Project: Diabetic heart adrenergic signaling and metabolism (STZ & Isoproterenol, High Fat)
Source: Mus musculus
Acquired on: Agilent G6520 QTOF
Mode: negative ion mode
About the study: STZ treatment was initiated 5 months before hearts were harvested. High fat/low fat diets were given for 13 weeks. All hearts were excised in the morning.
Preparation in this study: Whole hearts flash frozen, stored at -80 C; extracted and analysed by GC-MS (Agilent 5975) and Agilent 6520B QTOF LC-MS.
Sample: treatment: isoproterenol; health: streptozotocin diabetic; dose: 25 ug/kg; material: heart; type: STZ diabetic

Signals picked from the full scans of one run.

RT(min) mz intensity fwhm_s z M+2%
4.13 89.020 1.1e4 44 - -
4.14 367.092 3.9e4 72 1 -
4.14 583.450 8.4e3 16 1 -
4.16 1108.761 5.7e4 20 1 -
4.16 315.198 9.6e3 9 1 -
4.16 463.308 6.7e3 20 - -
4.18 279.222 1.4e7 22 1 -
4.18 459.280 8.6e4 17 1 -
4.18 581.435 1.5e4 13 1 -
4.18 366.095 9.8e3 72 - -
4.18 361.220 4.8e3 29 - -
4.19 179.047 5.8e4 29 - -
4.19 774.518 2.9e4 19 1 16
4.19 217.021 2.8e4 74 - -
4.19 375.208 1.1e4 21 1 -
4.19 317.201 5.3e3 11 - -
4.19 784.466 5.1e3 18 1 -
4.19 337.182 5.0e3 19 - -
4.19 745.478 4.8e3 22 - -
4.21 269.237 8.8e4 17 1 -
4.21 766.514 3.7e4 20 1 15
4.21 311.282 3.1e4 24 1 6
4.23 267.222 4.0e4 17 1 -
4.23 769.479 2.0e4 21 1 -
4.23 793.507 1.0e4 18 - -
4.23 777.487 5.5e3 24 - -
4.24 277.207 1.2e6 12 1 -
4.24 1084.762 2.4e4 13 1 39
4.24 457.266 6.6e3 11 1 -
4.24 557.435 6.1e3 8 1 -
4.24 794.487 5.0e3 16 1 -
4.26 275.190 2.6e4 10 1 -
4.26 435.281 1.2e4 9 1 -
4.28 255.222 6.1e6 10 1 2
4.28 172.983 1.7e4 8 - -
4.28 265.206 1.4e4 9 1 -
4.28 351.208 1.1e4 9 1 -
4.28 1060.762 9.8e3 10 1 33
4.29 253.207 4.3e5 9 1 -
4.29 1176.200 1.4e4 9 1 10
4.31 321.031 2.1e4 8 1 9
4.33 251.191 2.7e5 9 1 -
4.33 241.207 1.0e5 9 1 -
4.33 295.216 4.5e4 11 1 -
4.34 296.123 2.1e4 32 1 -
4.34 343.215 1.4e4 16 1 -
4.34 239.191 1.1e4 9 1 -
4.34 271.106 6.6e3 9 1 -
4.34 555.255 6.4e3 14 - -
4.36 249.175 4.4e4 11 1 -
4.39 166.021 1.4e4 32 - -
4.39 247.159 6.8e3 13 1 -
4.39 271.217 5.4e3 9 1 -
4.41 227.192 2.5e5 11 1 2
4.41 309.265 4.8e3 39 - -
4.43 365.328 1.6e4 17 1 -
4.44 225.176 6.7e4 13 1 -
4.44 117.069 3.0e4 30 1 -
4.44 293.200 1.5e4 19 - -
4.44 319.215 1.0e4 15 1 -
4.44 511.285 9.3e3 18 1 9
4.48 109.024 7.1e3 9 - -
4.49 116.066 5.2e5 30 - -
4.49 188.977 2.6e4 9 - -
4.49 509.270 2.0e4 19 1 -
4.51 310.114 2.0e4 16 1 -
4.51 405.141 9.7e3 223 - -
4.51 309.195 5.0e3 21 - -
4.53 213.176 9.8e3 15 1 -
4.54 130.057 4.8e4 70 - -
4.54 267.186 2.6e4 15 1 -
4.56 223.160 7.1e4 14 1 -
4.56 339.314 1.8e4 24 - -
4.59 507.255 2.5e4 20 1 -
4.66 816.506 1.3e4 52 - -
4.69 818.508 5.7e3 56 1 -
4.69 221.145 5.5e3 17 1 -
4.71 483.257 2.6e4 19 1 5
4.72 243.186 8.9e3 15 1 -
4.76 817.510 6.3e3 50 - -
4.76 912.599 5.4e3 40 - -
4.77 135.024 1.3e5 26 1 1
4.77 199.161 3.3e4 15 1 2
4.77 241.171 2.8e4 17 1 -
4.77 297.232 1.7e4 20 - -
4.79 295.216 3.1e4 20 - -
4.82 164.064 3.1e4 27 1 -
4.82 911.597 9.1e3 43 - -
4.86 197.146 1.4e4 18 - -
4.86 153.012 6.0e3 9 - -
4.89 239.155 6.5e4 17 1 -
4.89 203.073 1.1e4 23 1 -
4.96 188.012 1.1e4 78 - -
4.96 771.493 5.3e3 28 1 -
4.97 745.479 5.4e4 24 1 13
4.99 283.102 3.4e4 63 - -
5.01 125.011 1.0e4 38 - -
5.04 88.036 5.1e4 71 - -
5.04 152.037 6.0e3 93 - -
5.04 237.139 5.8e3 18 1 -
5.06 364.218 5.5e3 57 - -
5.07 293.167 1.3e4 20 1 -
5.07 282.073 6.6e3 33 - -
5.11 472.163 5.6e3 52 - -
5.16 112.046 8.3e3 70 1 -
5.16 311.211 7.0e3 27 1 -
5.17 148.036 1.2e4 37 - -
5.19 215.156 1.3e4 19 1 3
5.27 935.597 3.5e4 49 - -
5.29 213.140 4.4e4 19 1 -
5.32 936.600 2.0e4 49 - -
5.34 171.131 1.4e4 18 - -
5.40 937.604 7.2e3 48 - -
5.47 420.111 1.4e4 33 - -
5.49 840.514 3.9e4 97 - -
5.52 305.036 7.1e3 42 - -
5.54 267.063 4.2e5 39 1 2
5.55 303.039 2.0e4 41 - -
5.55 1072.605 1.3e4 38 - -
5.57 535.137 7.0e3 32 - -
5.60 1073.608 8.6e3 38 1 -
5.62 114.050 1.1e4 48 - -
5.62 291.156 1.0e4 34 - -
5.64 325.020 1.2e4 45 - -
5.65 557.118 5.9e3 34 - -
5.67 367.345 6.4e3 50 1 -
5.72 313.226 5.2e3 28 - -
5.74 428.164 1.7e4 34 - -
5.75 841.517 2.1e4 95 - -
5.77 864.550 7.3e4 54 1 -
5.77 157.116 2.0e4 21 1 -
5.77 836.519 5.2e3 45 1 -
5.79 842.521 1.9e4 151 - -
5.80 486.121 4.9e3 34 1 36
5.82 464.140 5.0e3 32 - -
5.84 866.539 3.5e4 57 1 17
5.95 179.048 1.7e4 74 - -
5.95 221.073 6.7e3 20 - -
5.99 59.011 4.8e3 87 - -
6.02 187.125 2.5e4 21 1 -
6.03 196.065 6.1e3 60 1 36
6.10 146.075 2.1e4 65 - -
6.13 220.109 6.3e3 57 - -
6.25 843.525 8.6e3 163 - -
6.33 143.100 5.6e3 19 1 -
6.38 786.483 3.1e4 57 - -
6.45 787.486 1.6e4 56 - -
6.47 747.494 8.3e4 48 1 -
6.47 848.555 8.6e3 59 - -
6.48 377.072 8.8e3 122 - -
6.48 824.513 6.9e3 53 1 -
6.52 749.500 1.0e4 47 - -
6.55 849.558 4.9e3 55 - -
6.57 850.550 6.4e3 89 - -
6.63 788.501 5.7e3 95 - -
6.65 775.522 1.1e4 183 - -
6.85 774.518 2.3e4 181 - -
6.88 883.506 5.5e3 65 - -
6.95 773.508 1.2e4 83 - -
7.03 792.508 2.1e4 86 - -
7.08 982.963 1.6e4 26 1 -
7.08 819.530 1.2e4 77 - -
7.10 816.543 2.9e4 86 1 -
7.10 794.506 9.6e3 84 1 -
7.15 793.511 1.1e4 79 - -
7.16 180.058 2.1e4 51 - -
7.16 820.528 5.7e3 86 1 -
7.18 818.529 2.3e4 90 - -
7.20 844.538 6.2e3 123 - -
7.25 145.080 7.4e3 18 - -
7.25 643.267 6.3e3 31 1 -
7.26 209.998 8.3e3 18 1 9
7.36 621.278 1.1e4 27 1 7
7.41 619.268 8.9e4 24 1 -
7.46 599.299 3.6e4 19 1 7
7.46 159.094 1.7e4 16 1 2
7.54 149.979 7.0e3 14 - -
7.56 182.004 4.7e4 14 1 5
7.66 595.268 1.7e4 20 1 -
7.68 770.488 8.7e3 77 - -
7.78 596.505 4.9e3 43 - -
7.79 742.515 7.1e3 88 - -
7.79 859.507 5.7e3 53 - -
7.84 536.486 1.1e4 43 - -
7.84 175.035 8.8e3 255 - -
7.88 207.060 5.5e3 256 - -
7.89 833.493 5.1e3 48 - -
7.93 115.070 6.2e3 14 - -
7.96 574.461 8.9e3 42 - -
7.99 573.466 9.2e3 44 - -
8.04 572.462 2.2e4 44 - -
8.07 131.065 2.6e4 14 1 1
8.19 181.958 7.9e3 17 - -
8.26 881.543 6.9e3 28 - -
8.27 242.166 1.5e4 14 1 2
8.29 417.986 9.5e3 24 1 18
8.31 286.967 5.6e3 27 1 20
8.37 180.026 6.8e3 13 - -
8.37 237.081 5.3e3 40 - -
8.69 210.035 6.8e3 14 - -
8.70 625.049 9.3e3 35 - -
8.74 1125.095 1.3e4 28 - -
8.77 874.070 9.8e4 33 1 38
8.77 626.044 1.3e4 35 - -
8.77 250.014 1.3e4 38 - -
8.77 1061.589 6.0e3 28 2 -
8.79 749.059 1.0e5 35 - -
8.79 751.056 3.4e4 34 1 15
8.79 999.082 1.8e4 31 1 44
8.79 1188.101 5.4e3 27 2 -
8.80 499.036 1.4e5 40 1 21
8.80 624.047 5.0e4 35 - -
8.80 117.050 2.0e4 11 - -
8.80 374.024 1.9e4 40 - -
8.80 1044.986 1.4e4 34 - -
8.80 1187.601 9.0e3 28 1 -
8.80 79.953 7.3e3 38 - -
8.80 1124.597 5.2e3 26 1 -
8.82 124.001 3.4e6 39 1 5
8.82 249.012 1.7e5 38 - -
8.82 1124.094 1.8e4 30 - -
8.82 1126.092 1.0e4 29 - -
8.82 172.090 5.7e3 12 - -
8.84 750.060 2.2e4 35 - -
8.84 251.009 1.8e4 38 - -
8.84 1186.602 7.5e3 28 2 -
8.84 106.975 6.0e3 44 - -
8.85 877.069 9.3e3 33 1 -
8.87 127.001 5.0e3 37 - -
8.99 896.051 2.8e4 44 1 38
8.99 1021.063 1.2e4 40 1 47
8.99 1146.075 7.6e3 40 1 -
8.99 118.046 5.5e3 42 - -
9.02 771.040 4.4e4 46 1 31
9.02 646.028 1.3e4 46 1 28
9.05 1043.044 7.0e3 15 1 -
9.07 396.005 9.0e3 51 1 18
9.09 521.017 5.8e4 51 1 21
9.09 957.573 9.0e3 38 1 -
9.09 190.046 6.2e3 11 1 -
9.10 793.021 2.2e4 13 1 34
9.10 909.524 1.8e4 60 1 -
9.10 918.033 1.2e4 14 1 38
9.10 668.010 6.6e3 15 1 27
9.12 1065.025 5.2e3 11 1 43
9.14 270.994 1.8e5 21 1 10
9.14 940.013 6.0e3 11 1 35
9.15 166.010 9.8e4 10 - -
9.15 542.998 3.6e4 13 1 22
9.15 168.009 5.5e3 8 - -
9.15 911.535 5.2e3 58 - -
9.17 815.003 1.3e4 11 1 33
9.19 417.986 3.7e4 14 1 15
9.19 836.983 8.3e3 8 1 30
9.20 564.979 2.8e4 10 1 21
9.20 711.971 1.2e4 9 1 23
9.22 858.965 6.1e3 9 1 32
9.23 586.032 8.0e3 12 1 17
9.25 439.040 2.1e4 14 1 13
9.25 475.943 5.3e3 12 1 56
9.27 292.047 8.8e4 22 1 6
9.27 181.958 1.2e4 48 - -
9.27 496.997 7.4e3 15 - -
9.27 314.029 6.9e3 32 - -
9.28 196.020 1.6e4 12 1 6
9.28 151.995 1.2e4 12 1 6
9.28 607.087 6.5e3 15 1 18
9.30 183.955 5.0e3 44 - -
9.32 178.010 1.8e4 13 1 6
9.32 174.080 1.7e4 21 - -
9.32 350.004 1.2e4 22 - -
9.32 628.142 7.4e3 18 - -
9.33 145.055 8.1e5 26 - -
9.33 131.076 2.5e4 22 - -
9.33 460.094 2.2e4 19 1 9
9.33 518.051 9.2e3 19 - -
9.35 127.045 9.3e4 26 - -
9.37 128.031 3.3e4 27 - -
9.38 313.101 1.5e5 18 1 2
9.38 146.057 5.1e4 25 1 -
9.38 109.035 1.2e4 24 - -
9.38 342.127 7.1e3 16 - -
9.42 481.148 2.4e4 16 1 5
9.42 205.009 1.5e4 22 - -
9.42 539.106 1.1e4 16 - -
9.42 373.055 7.1e3 18 1 -
9.42 649.196 6.3e3 13 - -
9.43 203.011 4.4e4 23 - -
9.43 371.058 2.0e4 17 - -
9.43 503.129 7.9e3 17 1 -
9.45 335.082 2.2e4 20 1 -
9.45 227.055 1.6e4 27 - -
9.48 357.063 9.3e3 19 - -
9.50 167.036 7.9e4 27 - -
9.50 249.035 5.4e3 22 - -
9.50 429.015 5.3e3 17 1 71
9.52 124.991 1.1e4 11 - -
9.53 393.039 5.6e3 19 - -
9.55 168.038 5.6e3 30 1 -
9.57 224.993 9.5e3 21 - -
9.60 207.031 1.1e4 20 - -
9.62 568.249 1.7e4 18 1 17
9.65 103.035 7.5e3 15 - -
9.77 141.010 1.5e4 50 - -
9.80 524.281 6.2e3 19 1 -
9.83 122.961 9.2e3 28 - -
9.87 188.931 1.1e4 25 - -
9.88 246.887 5.3e3 27 - -
10.00 176.036 4.8e3 27 - -
10.08 325.095 9.8e3 29 1 9
10.11 131.040 8.8e3 26 - -
10.25 154.055 3.5e4 32 1 1
10.26 235.029 4.9e3 16 - -
10.33 886.526 6.2e4 39 - -
10.35 92.923 7.1e3 29 - -
10.35 943.479 6.3e3 36 - -
10.38 885.523 1.2e5 35 - -
10.40 887.528 2.0e4 36 - -
10.43 699.453 1.2e4 21 1 51
10.43 268.790 8.1e3 18 - -
10.45 868.536 1.3e4 26 1 48
10.45 270.786 5.8e3 16 - -
10.45 232.109 5.3e3 9 - -
10.45 266.793 5.0e3 18 - -
10.48 145.046 4.4e4 11 1 2
10.48 300.028 8.7e3 10 1 -
10.48 186.104 7.9e3 7 - -
10.50 283.057 5.0e3 10 - -
10.53 983.539 1.0e4 6 1 -
10.61 188.930 7.2e3 47 - -
10.64 192.998 5.5e3 16 - -
10.68 187.034 9.5e5 14 1 2
10.68 186.037 2.4e5 13 - -
10.68 221.002 1.0e4 15 1 -
10.68 111.000 6.8e3 14 - -
10.68 171.019 6.0e3 13 - -
10.69 108.985 6.4e3 14 1 -
10.69 148.977 5.4e3 14 - -
10.69 89.020 5.3e3 12 - -
10.69 146.975 5.0e3 13 - -
10.71 115.015 8.0e4 14 1 -
10.71 1009.996 3.0e4 13 1 6
10.71 114.018 2.2e4 15 - -
10.78 103.034 3.3e4 9 1 -
10.78 59.011 1.3e4 12 - -
10.78 181.041 6.0e3 10 - -
10.78 1024.011 5.1e3 8 1 -
10.79 201.048 2.0e5 8 1 2
10.79 200.052 4.6e4 8 - -
10.79 215.062 1.2e4 5 - -
10.83 287.046 6.2e3 8 - -
10.86 122.961 6.2e3 57 - -
10.86 174.010 5.0e3 8 - -
10.88 189.032 3.6e4 8 1 2
10.88 129.013 6.0e3 10 - -
10.91 965.971 6.6e3 11 1 6
10.99 316.108 5.2e3 10 - -
11.01 218.094 4.6e5 11 1 2
11.01 276.050 1.1e4 10 1 34
11.01 549.155 1.1e4 9 1 10
11.01 226.079 1.0e4 9 1 -
11.01 438.157 8.9e3 13 1 9
11.01 240.075 8.6e3 10 1 -
11.01 437.194 8.1e3 7 - -
11.01 444.188 7.1e3 7 - -
11.01 452.161 6.9e3 13 1 13
11.03 146.075 2.8e4 11 1 -
11.03 445.184 2.6e4 8 1 6
11.03 322.065 2.5e4 11 1 7
11.03 254.069 8.7e3 11 1 38
11.03 88.036 8.0e3 11 - -
11.03 321.068 6.2e3 12 - -
11.03 244.090 5.9e3 12 1 -
11.13 309.100 4.2e4 11 1 7
11.21 128.029 8.8e4 9 1 1
11.21 150.010 7.7e3 10 1 -
11.36 893.583 6.5e3 137 - -
11.44 892.579 1.1e4 217 - -
11.44 131.076 5.1e3 24 - -
11.51 103.035 5.5e3 11 - -
11.52 894.568 5.4e3 173 - -
11.54 217.073 2.2e4 11 - -
11.54 173.096 1.4e4 25 1 -
11.54 788.499 6.0e3 207 - -
11.59 762.484 1.1e4 221 1 -
11.66 187.064 1.2e4 10 1 -
11.82 172.999 5.3e3 12 - -
11.84 151.019 1.8e5 15 1 -
11.85 108.015 1.0e4 14 - -
11.90 225.089 7.3e3 16 - -
12.22 135.023 5.0e4 9 1 2
12.22 279.043 6.1e3 8 1 -
12.30 834.503 7.5e3 176 1 21
12.40 245.033 1.2e4 9 - -
12.55 286.049 3.6e4 10 1 8
12.55 166.010 1.1e4 10 - -
12.55 145.090 5.5e3 32 - -
12.55 179.048 5.3e3 12 1 -
12.58 195.042 7.9e3 10 - -
12.85 59.011 7.6e3 114 - -
